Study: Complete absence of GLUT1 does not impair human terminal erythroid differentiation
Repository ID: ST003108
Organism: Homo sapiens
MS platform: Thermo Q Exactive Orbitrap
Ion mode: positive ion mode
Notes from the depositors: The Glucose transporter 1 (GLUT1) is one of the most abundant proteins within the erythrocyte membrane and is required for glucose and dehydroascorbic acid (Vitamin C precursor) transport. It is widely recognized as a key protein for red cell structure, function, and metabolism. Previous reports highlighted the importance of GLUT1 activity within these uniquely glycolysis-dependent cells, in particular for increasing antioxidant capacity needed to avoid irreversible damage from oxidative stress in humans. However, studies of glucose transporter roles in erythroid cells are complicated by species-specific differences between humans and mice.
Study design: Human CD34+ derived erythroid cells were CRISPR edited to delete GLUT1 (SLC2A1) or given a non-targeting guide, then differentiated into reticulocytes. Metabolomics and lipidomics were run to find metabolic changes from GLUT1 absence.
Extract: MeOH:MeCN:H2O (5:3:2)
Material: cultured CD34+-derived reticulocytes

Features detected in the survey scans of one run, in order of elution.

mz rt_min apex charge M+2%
769.5890 2.36 8.7e3 - -
672.4558 2.36 7.9e3 - -
820.5830 2.36 5.8e3 - -
637.4930 2.37 2.0e5 1 -
401.3410 2.37 1.2e5 1 -
659.4750 2.37 9.2e4 1 -
682.5507 2.37 6.4e4 1 -
590.4254 2.37 4.2e4 1 -
383.3304 2.37 1.3e4 - -
177.1133 2.37 6.8e3 - -
695.4121 2.38 3.1e4 - -
551.3546 2.38 2.0e4 - -
760.4884 2.38 9.3e3 - -
507.3288 2.39 4.4e4 - -
502.3733 2.39 4.1e4 - -
458.3468 2.39 2.7e4 - -
363.2499 2.39 1.6e4 - -
398.8418 2.39 1.2e4 - -
778.5347 2.39 1.2e4 - -
419.2762 2.40 3.1e4 - -
414.3208 2.40 2.0e4 - -
104.1074 2.40 1.8e4 - -
375.2501 2.40 1.7e4 - -
272.2579 2.41 1.3e4 - -
622.4068 2.41 9.0e3 - -
90.5075 2.41 8.5e3 - -
224.0631 2.41 2.5e5 - -
299.0786 2.41 2.4e5 1 -
322.0772 2.41 1.6e5 - -
248.0586 2.41 1.4e5 - -
355.0693 2.41 1.3e5 1 -
429.0882 2.41 8.7e4 - -
207.0330 2.41 7.9e4 - -
241.0739 2.41 7.5e4 - -
150.0444 2.41 7.0e4 - -
467.1234 2.41 6.4e4 - -
191.0707 2.41 6.3e4 - -
299.0613 2.41 6.0e4 - -
282.0505 2.41 5.7e4 - -
174.0400 2.41 5.0e4 - -
283.0474 2.41 4.9e4 - -
489.1058 2.41 4.8e4 - -
738.5052 2.41 3.9e4 1 -
454.3733 2.41 3.4e4 - -
449.1127 2.41 3.1e4 - -
543.0706 2.41 3.1e4 - -
168.0549 2.41 3.1e4 - -
264.0898 2.41 3.0e4 - -
323.0763 2.41 2.7e4 - -
706.5372 2.41 2.5e4 1 -
771.5684 2.41 2.4e4 - -
459.3287 2.41 2.3e4 - -
169.0521 2.41 2.1e4 - -
498.3992 2.41 2.1e4 - -
557.5033 2.41 1.9e4 - -
225.0426 2.41 1.9e4 - -
147.0665 2.41 1.5e4 - -
819.5989 2.41 1.5e4 - -
504.3080 2.41 1.4e4 - -
718.5910 2.41 1.3e4 - -
289.2008 2.41 1.2e4 - -
773.6234 2.41 1.1e4 - -
813.6170 2.41 8.7e3 - -
126.0663 2.41 8.4e3 - -
289.1767 2.41 8.3e3 - -
793.5914 2.41 7.7e3 - -
759.6354 2.41 7.6e3 - -
746.5668 2.41 7.1e3 - -
195.1226 2.41 6.9e3 - -
415.3024 2.42 4.6e4 - -
530.3235 2.42 4.0e4 - -
410.3471 2.42 3.4e4 - -
495.3461 2.42 2.9e4 - -
147.0803 2.42 2.4e4 - -
614.3396 2.42 2.3e4 - -
604.3108 2.42 2.1e4 - -
694.4644 2.42 1.2e4 - -
841.5755 2.42 1.1e4 - -
646.2774 2.42 1.0e4 - -
130.0499 2.42 1.0e4 - -
407.3456 2.42 9.2e3 - -
194.1399 2.42 9.0e3 - -
327.2501 2.43 6.9e4 1 -
366.3209 2.43 2.4e4 - -
349.2943 2.43 1.8e4 - -
350.3259 2.43 1.7e4 - -
305.2681 2.44 3.2e4 - -
322.2947 2.44 2.3e4 - -
738.5412 2.44 6.1e3 - -
283.2240 2.45 9.2e4 - -
261.2421 2.45 2.7e4 - -
228.2320 2.45 2.5e4 - -
454.2922 2.45 6.2e3 - -
170.1539 2.45 5.4e3 - -
545.3102 2.45 1.2e5 - -
695.3907 2.45 1.1e5 1 -
657.4350 2.45 9.4e4 1 -
702.4930 2.45 8.9e4 1 -
601.3728 2.45 8.1e4 - -
267.1223 2.45 6.2e4 - -
323.1848 2.45 5.2e4 - -
558.3183 2.45 2.6e4 - -
466.2923 2.46 4.2e4 1 -
309.2032 2.46 2.2e4 - -
677.4012 2.46 2.2e4 - -
310.1615 2.46 9.0e3 - -
257.1357 2.46 6.0e3 - -
207.0173 2.46 4.7e3 - -
251.0464 2.47 3.2e4 - -
562.3264 2.47 2.8e4 - -
259.1690 2.47 1.5e4 - -
645.4967 2.47 1.1e4 - -
527.3791 2.47 1.0e4 - -
488.2737 2.47 7.0e3 - -
605.4225 2.48 1.8e4 - -
254.2474 2.48 1.1e4 - -
635.1280 2.48 9.9e3 - -
86.0800 2.48 7.5e3 - -
556.4411 2.49 8.0e4 1 -
512.4151 2.50 1.4e5 1 6
398.2320 2.50 8.7e4 - -
517.3705 2.50 5.2e4 1 -
561.3961 2.50 2.7e4 1 -
688.5197 2.50 1.7e4 - -
480.3079 2.50 1.7e4 - -
540.4463 2.50 1.2e4 - -
848.5350 2.50 8.2e3 - -
502.2906 2.50 7.0e3 - -
775.6372 2.50 6.0e3 - -
468.3889 2.51 2.4e5 1 5
601.3520 2.51 6.2e4 - -
561.3599 2.51 5.6e4 - -
644.4932 2.51 2.7e4 - -
424.3625 2.51 2.5e5 1 -
473.3444 2.51 1.3e5 1 -
401.3408 2.51 6.3e4 1 -
195.1225 2.51 5.0e4 - -
600.4672 2.51 5.0e4 1 -
452.3938 2.51 4.7e4 1 -
544.3391 2.51 4.0e4 1 -
496.4200 2.51 3.4e4 1 -
407.3347 2.51 1.9e4 - -
239.1486 2.51 1.6e4 - -
415.3199 2.51 1.6e4 - -
451.3621 2.51 1.4e4 - -
336.2774 2.51 1.3e4 - -
566.3212 2.51 1.1e4 - -
369.3513 2.51 9.6e3 - -
401.2657 2.51 8.7e3 - -
824.6489 2.51 7.9e3 - -
800.5490 2.51 7.7e3 - -
834.6516 2.51 6.8e3 - -
385.2918 2.52 2.4e5 1 -
380.3365 2.52 2.1e5 1 -
363.3099 2.52 9.1e4 1 -
408.3677 2.52 8.0e4 1 -
151.0964 2.52 6.1e4 - -
427.2449 2.52 2.1e4 - -
798.6292 2.52 6.7e3 - -
70.0489 2.52 5.4e3 - -
341.2659 2.53 1.9e5 1 -
336.3104 2.53 5.9e4 1 -
364.3415 2.53 5.3e4 1 -
319.2841 2.53 3.8e4 1 -
107.0707 2.53 1.3e4 - -
508.3029 2.53 1.2e4 - -
215.0888 2.53 6.3e3 - -
200.2372 2.53 5.0e3 - -
349.2822 2.54 1.6e5 1 -
327.3002 2.54 1.4e5 1 -
376.3184 2.54 6.5e4 - -
774.5379 2.54 5.4e4 - -
372.3581 2.54 2.8e4 - -
814.5264 2.54 1.1e4 - -
628.1941 2.54 5.2e3 - -
336.3259 2.55 1.1e5 1 -
796.5204 2.55 2.1e4 1 -
393.2972 2.55 1.1e4 - -
312.3257 2.55 1.1e4 - -
836.6045 2.55 9.7e3 - -
858.5825 2.55 9.2e3 - -
128.1072 2.55 4.9e3 - -
790.5344 2.56 1.2e5 1 29
812.5135 2.56 3.1e4 1 -
552.3293 2.56 2.8e4 1 -
398.3400 2.56 2.0e4 - -
110.5221 2.56 1.8e4 - -
728.5193 2.56 8.3e3 - -
279.1587 2.56 8.2e3 - -
774.5979 2.56 8.0e3 - -
789.5221 2.56 7.2e3 - -
841.5760 2.56 7.0e3 - -
574.3111 2.56 6.9e3 - -
218.9196 2.56 6.8e3 - -
752.5575 2.57 1.7e5 1 -
454.2926 2.57 9.5e4 1 -
719.5403 2.57 5.1e4 - -
689.5581 2.57 4.8e4 1 -
796.5822 2.57 4.0e4 - -
726.5620 2.57 3.7e4 - -
